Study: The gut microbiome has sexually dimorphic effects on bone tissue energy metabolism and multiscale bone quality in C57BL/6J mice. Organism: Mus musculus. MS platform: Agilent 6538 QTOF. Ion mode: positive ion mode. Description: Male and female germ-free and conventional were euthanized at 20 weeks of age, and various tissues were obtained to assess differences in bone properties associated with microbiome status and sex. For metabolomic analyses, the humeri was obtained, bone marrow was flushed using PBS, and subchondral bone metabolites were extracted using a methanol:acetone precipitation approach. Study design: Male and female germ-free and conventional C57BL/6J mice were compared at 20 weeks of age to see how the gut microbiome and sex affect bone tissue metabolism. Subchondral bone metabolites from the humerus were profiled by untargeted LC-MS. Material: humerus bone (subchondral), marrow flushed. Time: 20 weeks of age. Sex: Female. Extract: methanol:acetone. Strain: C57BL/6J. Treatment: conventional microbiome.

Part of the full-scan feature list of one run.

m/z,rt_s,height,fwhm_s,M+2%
561.865,216,1.2e4,15,-
569.848,216,8.3e3,15,-
585.285,218,2.2e5,12,14
574.315,218,2.8e4,15,-
566.325,218,2.6e4,18,-
637.295,218,1.3e4,10,-
582.302,218,1.3e4,11,-
569.309,220,2.5e5,11,6
592.383,220,2.0e4,8,-
122.095,221,3.7e5,95,-
150.123,221,2.6e4,127,-
148.110,221,1.5e4,127,-
137.110,221,1.3e4,50,-
365.100,221,1.2e4,8,-
121.086,221,1.1e4,113,-
586.354,222,5.1e4,14,-
216.918,222,2.4e4,20,-
588.343,222,1.7e4,18,-
596.334,222,1.2e4,7,-
206.890,224,8.2e3,10,-
596.835,228,8.8e3,30,-
594.340,229,5.1e4,14,-
602.328,229,2.3e4,15,-
106.112,229,1.3e4,20,-
112.895,231,6.0e4,20,-
114.891,231,3.1e4,20,-
596.325,231,1.6e4,12,-
282.043,232,2.1e4,22,-
232.891,232,1.7e4,25,-
104.151,233,2.3e5,16,-
613.337,233,1.2e5,10,8
104.175,233,6.8e4,45,-
104.190,233,4.5e4,20,-
266.068,233,2.1e4,35,-
106.108,233,1.3e4,38,-
629.305,235,1.3e5,11,14
104.381,235,8.9e3,15,-
248.866,237,9.9e3,18,-
610.352,240,9.1e3,11,-
192.010,241,6.0e4,8,-
608.369,241,2.5e4,12,-
136.045,241,2.0e4,14,-
618.343,241,1.8e4,12,-
114.065,241,8.3e3,16,-
132.075,243,1.4e5,14,-
616.355,243,4.8e4,12,-
624.341,243,3.4e4,12,-
626.333,243,1.3e4,10,-
154.056,244,1.6e4,15,-
323.033,246,8.2e3,11,-
169.983,247,1.3e5,11,-
316.980,247,2.8e4,7,-
104.300,247,9.9e3,10,-
185.958,248,8.2e4,22,-
657.363,248,5.8e4,10,9
148.000,248,2.4e4,10,-
126.019,248,2.4e4,11,-
332.953,248,2.3e4,10,-
340.176,248,1.7e4,8,-
348.923,248,1.4e4,10,-
479.950,248,1.2e4,7,-
463.970,248,1.1e4,8,-
673.330,250,1.3e5,10,16
187.955,250,1.2e4,22,-
680.433,250,9.1e3,11,-
305.957,251,1.0e4,20,-
321.928,252,1.3e4,22,-
640.354,252,1.2e4,12,-
630.378,252,1.0e4,11,-
648.343,254,1.4e4,8,-
638.367,255,3.2e4,11,-
136.110,256,7.1e4,106,-
646.352,256,3.8e4,11,-
112.046,256,2.9e4,38,-
122.923,256,1.8e4,15,-
635.891,256,8.5e3,11,-
102.127,258,2.7e5,59,-
258.896,259,1.0e4,11,-
337.902,259,1.0e4,20,-
201.928,261,5.3e4,23,-
203.929,261,1.1e4,22,-
167.152,262,2.5e4,41,-
104.239,262,1.8e4,14,-
701.385,263,2.6e4,10,-
104.104,265,4.9e6,45,-
717.363,265,9.4e4,10,15
162.109,265,4.8e4,8,-
670.356,265,1.4e4,11,-
362.189,265,1.3e4,10,-
139.121,265,1.3e4,44,-
200.064,265,9.5e3,7,-
662.366,265,8.7e3,10,-
132.075,266,4.3e5,7,-
192.010,266,6.7e4,8,-
176.035,266,5.5e4,10,-
176.062,266,3.0e4,10,-
207.982,266,2.5e4,10,-
192.034,266,2.2e4,8,-
345.061,266,1.8e4,5,-
329.087,266,1.4e4,7,-
